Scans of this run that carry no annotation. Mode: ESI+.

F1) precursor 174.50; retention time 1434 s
strong (>30%): 158.1516 163.1284
medium (5-30%): 55.0548 59.0422 69.0677 73.0635 93.0762 96.0805 102.0907 107.0846 128.0445 149.0182 152.1420 158.0969 159.0914 159.1562
weak (<5%): 80.0521 155.0666

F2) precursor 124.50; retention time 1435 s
strong (>30%): 60.0435 65.0386 77.0384 93.0550 94.0660 108.0806 109.0132 120.0460 121.0915 122.0554 122.0993
medium (5-30%): 53.0405 58.0640 59.0483 72.0806 102.0865 106.0663 119.0731

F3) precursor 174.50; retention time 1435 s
strong (>30%): 135.1041 158.1522
medium (5-30%): 55.0535 57.0709 69.0724 73.0641 91.0512 93.0729 109.0075 143.0719 152.1432 158.0997 163.0397 164.1035 164.1324 172.1075
weak (<5%): 116.1099

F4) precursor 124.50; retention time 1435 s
strong (>30%): 60.0437 65.0420 93.0591 100.0810 108.0810 109.0722 122.0917
medium (5-30%): 67.0417 72.0799 73.0658 77.0395 78.0418 80.0519 106.0639 107.0742 109.0118 118.0565 121.0838

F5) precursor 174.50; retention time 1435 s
strong (>30%): 151.1331 158.1560
medium (5-30%): 67.0571 77.0395 80.0507 102.0924 107.0834 114.0902 121.1002 128.0602 135.1179 158.0970
weak (<5%): 65.0403 123.1180 132.0818 134.0660 155.1473 170.0943

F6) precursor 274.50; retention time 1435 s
strong (>30%): 149.0239
medium (5-30%): 81.0711 95.0856 109.1032 133.0949 263.2392
weak (<5%): 57.0676

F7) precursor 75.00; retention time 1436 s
strong (>30%): 59.0659 60.0428
medium (5-30%): 58.0297 61.0412 70.0644 72.0453
weak (<5%): 68.0480 72.0808

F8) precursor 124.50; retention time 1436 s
strong (>30%): 60.0421 67.0394 72.0798 73.0634 79.0513 92.0500 100.0706 106.0658 107.0703 108.0804 109.0752 121.0909 122.0945
medium (5-30%): 61.0313 77.0356 78.0324 109.0118 120.0805

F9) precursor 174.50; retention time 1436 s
strong (>30%): 149.0254 158.1528
medium (5-30%): 73.0673 135.1005 152.1479 158.0970 159.1564 163.1296 170.0925 172.1115
weak (<5%): 57.0740 69.0746 102.0948 153.0681 163.0448 171.1568

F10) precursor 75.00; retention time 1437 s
strong (>30%): 60.0439
medium (5-30%): 53.0379 58.0275 59.0489 59.0585 69.0429 72.0796

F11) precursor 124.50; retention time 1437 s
strong (>30%): 60.0437 72.0803 73.0657 77.0362 78.0381 79.0564 91.0576 92.0577 100.0759 103.0533 106.0672 108.0801 122.1027
medium (5-30%): 59.0492 83.0886 93.0569 109.0161 115.0878

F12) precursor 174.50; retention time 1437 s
strong (>30%): 158.1551
medium (5-30%): 69.0687 96.0844 102.0876 109.1002 115.0499 125.1002 152.1443 163.0735
weak (<5%): 79.0543

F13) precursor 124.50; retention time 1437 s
strong (>30%): 60.0444 65.0385 79.0543 93.0576 108.0781 109.0073 120.0518 122.0974
medium (5-30%): 51.0239 59.0463 72.0786 73.0644 81.0634 86.0600 100.0786 106.0682 120.0811

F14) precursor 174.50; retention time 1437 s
strong (>30%): 158.1537
medium (5-30%): 55.0527 92.0455 102.0910 122.1046 135.1145 152.1479 157.0881 163.1547 170.0923 172.1058
weak (<5%): 57.0655 73.0649

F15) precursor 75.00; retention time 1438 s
strong (>30%): 59.0584 60.0429
medium (5-30%): 51.0199 53.0374 61.0402 69.0453

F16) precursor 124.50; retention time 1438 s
strong (>30%): 51.0205 60.0436 65.0379 70.0653 72.0800 73.0621 79.0481 80.0469 93.0595 100.0779 106.0632 107.0734 108.0821 111.0889 116.0657 119.0561 122.0931
medium (5-30%): 86.0588

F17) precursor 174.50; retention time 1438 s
strong (>30%): 93.0658 158.1512
medium (5-30%): 55.0503 57.0655 81.0704 89.0669 97.1075 102.0915 121.0993 149.0174 158.0960 159.1581 163.0395 163.1477 167.1201 170.0915 172.0991
weak (<5%): 97.0643

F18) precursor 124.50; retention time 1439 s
strong (>30%): 60.0436 65.0358 79.0532 86.0654 108.0741 109.0104 120.0762 121.0879 122.0964
medium (5-30%): 58.0297 66.0469 72.0800 77.0371 83.0604 100.0760 103.0561 106.0610 107.0685

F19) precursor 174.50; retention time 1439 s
strong (>30%): 135.0992 158.0876 158.1529
medium (5-30%): 55.0535 95.0839 117.0521 149.0256 152.1445 159.0930 159.1553 162.1211 164.1069 172.1153 172.1783
weak (<5%): 89.0610 96.0873 107.0888 161.1319

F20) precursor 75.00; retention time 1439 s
strong (>30%): 60.0419
medium (5-30%): 53.0352 55.0561 59.0584 61.0401 69.0409 72.0796

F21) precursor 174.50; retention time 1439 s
strong (>30%): 158.1542
medium (5-30%): 55.0542 67.0523 69.0687 73.0653 83.0500 93.0645 102.0905 135.1154 149.0258 152.1399 163.0429 163.1240 163.1493 171.0994
weak (<5%): 108.0818 120.0812

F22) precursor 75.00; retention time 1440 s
strong (>30%): 60.0437
medium (5-30%): 51.0220 53.0404 61.0419 69.0429 72.0795 73.0564
weak (<5%): 56.0501

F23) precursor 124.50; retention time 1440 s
strong (>30%): 108.0797 109.0098 122.0968
medium (5-30%): 59.0500 60.0438 65.0376 72.0811 77.0395 93.0536 109.0663 114.0984 119.0898

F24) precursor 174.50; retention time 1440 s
strong (>30%): 158.1550
medium (5-30%): 57.0676 81.0735 149.1310 158.0968 159.1594 164.0524
weak (<5%): 59.0496 67.0613 69.0676

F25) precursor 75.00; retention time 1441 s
strong (>30%): 60.0430
medium (5-30%): 53.0352 59.0589 69.0453 72.0820
weak (<5%): 72.0448

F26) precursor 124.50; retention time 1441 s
strong (>30%): 65.0382 72.0829 107.0760 108.0796 114.0854 121.0841 122.0609 122.0939
medium (5-30%): 53.0377 59.0499 60.0450 78.0280 79.0518 80.0544 93.0569 100.0735 106.0647 109.0795

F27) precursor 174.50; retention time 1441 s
strong (>30%): 158.1543
medium (5-30%): 57.0673 59.0501 67.0516 81.0697 93.0740 103.0746 107.0814 120.0797 135.0964 149.0268 152.1432 158.0909 159.1569 164.1403 172.1114
weak (<5%): 102.0919 115.0590

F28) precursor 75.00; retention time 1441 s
strong (>30%): 60.0448
medium (5-30%): 51.0205 69.0452 70.0672

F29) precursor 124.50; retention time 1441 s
strong (>30%): 93.0570 106.0656 107.0668 108.0774 109.0781 122.0940
medium (5-30%): 58.0285 60.0413 65.0390 69.0323 72.0790 73.0669 74.0629 79.0530 92.0550 114.0952 120.0812 121.1017

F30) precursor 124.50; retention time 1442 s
strong (>30%): 60.0444 72.0802 79.0536 122.0936
medium (5-30%): 57.0335 59.0481 70.0665 77.0358 78.0406 86.0666 95.0408 106.0655 108.0760 121.0863

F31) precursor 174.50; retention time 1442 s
strong (>30%): 149.0225 158.1500
medium (5-30%): 55.0544 57.0666 67.0510 77.0432 78.0381 91.0523 95.0835 102.0860 115.0509 117.0628 143.0734 152.1452 158.0887 159.1642 163.0376 170.0908

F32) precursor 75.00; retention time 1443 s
strong (>30%): 60.0440
medium (5-30%): 53.0409 59.0616 65.0416 69.0445 72.0807

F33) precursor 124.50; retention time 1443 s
strong (>30%): 60.0443 65.0364 72.0820 73.0605 77.0371 92.0498 100.0760 102.0900 106.0652 108.0760 109.0074 122.0910
medium (5-30%): 53.0034 67.0406 93.0523 114.0917

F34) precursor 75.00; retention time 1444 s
strong (>30%): 60.0430 61.0462
medium (5-30%): 53.0370 59.0479 59.0616

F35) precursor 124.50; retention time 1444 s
strong (>30%): 54.0376 60.0456 73.0644 92.0513 93.0550 106.0610 108.0643 108.0805 110.0863 120.0790 121.0883 122.0891
medium (5-30%): 65.0391 66.0475 72.0785 77.0395 107.0785

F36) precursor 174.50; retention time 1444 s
strong (>30%): 158.1550
medium (5-30%): 57.0740 81.0711 93.0645 149.0210 151.0741 158.0953
weak (<5%): 73.0649 172.1041

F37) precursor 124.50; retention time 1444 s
strong (>30%): 60.0457 72.0808 79.0546 93.0605 106.0639 108.0787 110.0590 121.1126 122.0918
medium (5-30%): 55.0566 65.0369 69.0700 73.0645 81.0685 91.0546 100.0674

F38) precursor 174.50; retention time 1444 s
strong (>30%): 158.1554
medium (5-30%): 79.0481 91.0538 93.0632 117.0918 135.1146 152.1405 163.0430 163.1277 172.0994
weak (<5%): 57.0740

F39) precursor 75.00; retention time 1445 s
strong (>30%): 59.0610 60.0451 69.0453
medium (5-30%): 53.0406 61.0434 72.0831

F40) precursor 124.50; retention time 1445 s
strong (>30%): 60.0465 106.0664 107.0718 109.0781 120.0628 122.0953
medium (5-30%): 65.0391 72.0825 73.0670 77.0383 78.0299 91.0578 92.0516 93.0523 100.0772 108.0780 109.0177 114.0901

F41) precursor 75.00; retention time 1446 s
strong (>30%): 60.0429
weak (<5%): 53.0424 61.0412

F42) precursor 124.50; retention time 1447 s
strong (>30%): 58.0285 60.0456 72.0785 77.0350 91.0546 106.0619 108.0785 118.0579 120.0812 122.0958
medium (5-30%): 50.0147 51.0219 65.0334 93.0535 109.0093 109.0766 121.0985

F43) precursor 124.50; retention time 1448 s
strong (>30%): 77.0388 92.0537 93.0635 106.0688 108.0842 114.0946
medium (5-30%): 53.0383 59.0500 79.0543 89.0583

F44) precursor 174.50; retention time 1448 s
strong (>30%): 73.0647 158.1541
medium (5-30%): 67.0509 97.0712
weak (<5%): 55.0565

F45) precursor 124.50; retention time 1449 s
strong (>30%): 59.0534 72.0813 108.0813 122.0979
medium (5-30%): 51.0225 52.0312 55.0555 60.0457 70.0617 79.0380 93.0564 114.0947

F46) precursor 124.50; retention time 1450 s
strong (>30%): 60.0430 72.0802 77.0370 78.0358 89.0669 106.0623 107.0737 109.0044
medium (5-30%): 65.0357 73.0625 88.0801 93.0549 108.0732 110.0612 120.0473 122.0980

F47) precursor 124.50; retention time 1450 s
strong (>30%): 60.0439 72.0820 77.0382 108.0824 120.0750 122.0546
medium (5-30%): 65.0402 81.0697 91.0537 92.0509 93.0522 109.0771 122.0977

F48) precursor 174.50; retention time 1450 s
strong (>30%): 158.1512
medium (5-30%): 67.0532 136.0616 141.0936 149.1223 152.1451 157.0845 164.1483 167.1180
weak (<5%): 89.0582

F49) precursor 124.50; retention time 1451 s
strong (>30%): 65.0402 72.0801 106.0635 108.0782
medium (5-30%): 77.0404 79.0548 80.0493 122.0883

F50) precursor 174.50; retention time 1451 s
strong (>30%): 158.1562
medium (5-30%): 55.0565 150.1294 158.0986 159.1508 163.1564 172.1149

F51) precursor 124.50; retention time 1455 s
strong (>30%): 69.0290 72.0820 108.0766 109.0798 121.0849 122.0973
medium (5-30%): 53.0364 59.0465 60.0444 61.0336 65.0381 78.0357 93.0565 100.0760 106.0583 107.0656 114.0934 120.0786

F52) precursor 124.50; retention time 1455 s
strong (>30%): 60.0437 65.0386 72.0803 73.0632 77.0365 81.0687 96.0750 100.0704 108.0748 109.0090
medium (5-30%): 66.0477 92.0485 106.0632 121.1051

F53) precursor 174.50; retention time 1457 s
strong (>30%): 158.0956 158.1528 163.1504
medium (5-30%): 57.0695 69.0694 81.0697 121.1032 149.0206
weak (<5%): 55.0544

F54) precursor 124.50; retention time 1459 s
strong (>30%): 60.0450 72.0813 92.0528 93.0603 122.0959
medium (5-30%): 51.0225 107.0711 108.0788 109.0087

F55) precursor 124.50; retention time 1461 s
strong (>30%): 72.0827 73.0612 108.0867 122.0980
medium (5-30%): 59.0496 60.0467 65.0379 78.0330 100.0791 106.0637 109.0170 109.0751 120.0905 121.0970

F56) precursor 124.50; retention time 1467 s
strong (>30%): 60.0451 68.9844 72.0816 73.0699 77.0385 91.0526 107.0713 122.0975
medium (5-30%): 55.0598 58.0642 65.0404 69.0700 100.0760 106.0689 108.0820 114.1009

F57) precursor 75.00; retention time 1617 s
strong (>30%): 60.0428
medium (5-30%): 53.0404 56.0480 59.0610 72.0783
weak (<5%): 52.0321 58.0300

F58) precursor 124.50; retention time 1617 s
strong (>30%): 60.0417 78.0393 91.0517 93.0572 106.0648 109.0161 109.0731 112.0956 122.0944
medium (5-30%): 61.0423 72.0813 77.0381 107.0558 107.0740 108.0656 108.0810 110.0077 122.0593

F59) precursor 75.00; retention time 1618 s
strong (>30%): 59.0519 60.0430
medium (5-30%): 51.0210 53.0379 61.0383 69.0432 70.0622
weak (<5%): 50.0122 52.9998 55.0534 60.0790 68.0491 71.0712 72.0440 72.0784

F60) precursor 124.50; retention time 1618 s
strong (>30%): 60.0434 80.0505 93.0606 106.0646 107.0725 108.0820 120.0791 122.0988
medium (5-30%): 65.0394 73.0645 77.0386 79.0568 81.0683 91.0543 109.0103 109.0736 111.0936 121.0757

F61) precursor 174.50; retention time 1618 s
strong (>30%): 158.1558
medium (5-30%): 102.0908 132.0820 133.0733 134.0983 135.1127 145.0821 149.0242 152.1450 157.0859 158.0973 159.1572 160.1126 162.1299 163.1321 170.0988 171.1008 172.1057

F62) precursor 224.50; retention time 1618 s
strong (>30%): 79.0526 149.0225 189.1646 203.1654 205.1602 207.1726 219.1741
medium (5-30%): 81.0677 121.1024 123.0797 147.1114 149.0947 150.0224 173.0847 204.1451 217.1003 220.1824 221.1951

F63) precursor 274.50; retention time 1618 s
strong (>30%): 95.0847 149.0226 245.2259 263.2378
medium (5-30%): 55.0530 57.0692 67.0534 69.0688 71.0846 81.0695 83.0845 97.1007 109.1003 121.1007 123.1162 135.1162 147.1167 256.2995

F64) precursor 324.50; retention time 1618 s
strong (>30%): 151.1073 263.2314 279.2340 281.2495 282.2491 299.2629 301.1414 312.3487
medium (5-30%): 81.0684 139.1102 147.1189 245.2250 246.2228 254.2527 283.2554 301.2882 302.1295 304.3014

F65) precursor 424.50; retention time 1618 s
strong (>30%): 401.3412 403.3586 405.3704 406.3834
medium (5-30%): 149.0240 279.2315 291.2557 293.2606 387.3259 402.3462 404.3646 407.3389 415.3626 417.3593 419.3561 419.3922 420.3614 421.3783

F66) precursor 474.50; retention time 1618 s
strong (>30%): 147.0666 171.1227 221.0843 341.0204 342.0146 441.3755 445.1183 447.1187 450.3608 451.3832 457.3578 459.3782 460.3945 463.3668 465.3734 469.3837 471.4231 472.4128

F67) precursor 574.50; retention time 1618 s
strong (>30%): 557.4583 559.4737 560.4751 561.4882 562.4918
medium (5-30%): 279.2336 391.3628 533.4538 539.4473 541.4540 550.6298 551.4691 558.4609 561.3920 563.4250 567.4617 569.4138 571.4330

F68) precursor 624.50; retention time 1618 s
strong (>30%): 617.4764 619.4923 620.4972
medium (5-30%): 281.2504 317.2713 339.2536 600.4733 601.4818 613.4290 615.4516 616.4535 618.4806 621.5036
weak (<5%): 577.4855 602.4833 605.4135 609.4587 610.1885

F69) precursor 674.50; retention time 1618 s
strong (>30%): 355.0711 653.3779 653.4678 655.4391 657.4436 658.4487 659.4589 661.4709 662.4917 663.4473 663.4946 664.4571 671.4404
medium (5-30%): 341.0274 651.4330 652.4551 656.5605 665.4728

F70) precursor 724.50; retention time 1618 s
strong (>30%): 415.2866 701.3859 701.5119 702.5372 703.2375 704.3879 705.1392 705.5105 710.5894 711.5287 713.4662 715.6180 716.5363 717.4287 718.4617 719.3621 720.5375 722.5632

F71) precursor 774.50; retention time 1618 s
strong (>30%): 184.0709 755.3503 757.3625 758.3604 758.5579 759.5713 760.5778
medium (5-30%): 751.6141 755.5442 756.3563 757.5683 758.2169 760.2084 765.5612 767.5685 769.5845 771.3365 772.5274

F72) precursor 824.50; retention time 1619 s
strong (>30%): 802.5519 803.5372 803.6008 804.6174 805.5594 805.6277 807.6133 808.6061 809.6491 810.5774 811.5627 811.6216 813.5740 814.7040 816.5823 817.5937 818.6735 819.6580

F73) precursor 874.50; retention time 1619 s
strong (>30%): 851.5378 855.5724 856.5255 857.5654 857.6156 858.5588 859.6014 860.5974 861.5798 863.4711 870.6430
medium (5-30%): 619.4949 679.3430 852.6165 858.6061 865.5887 868.6203 869.5713

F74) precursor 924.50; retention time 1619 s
strong (>30%): 281.0560 355.0710 357.0685 371.0999 429.0943 445.1353 889.2657 900.5786 901.5685 901.6315 902.6224 906.5342 907.5167 908.5891 910.5844 910.6249 913.6190 921.5244

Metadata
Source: Homo sapiens
Acquired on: TripleTOF 5600+
Clinical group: NASH without carcinoma
Method: SWATH positive mode
Material: serum
Dataset: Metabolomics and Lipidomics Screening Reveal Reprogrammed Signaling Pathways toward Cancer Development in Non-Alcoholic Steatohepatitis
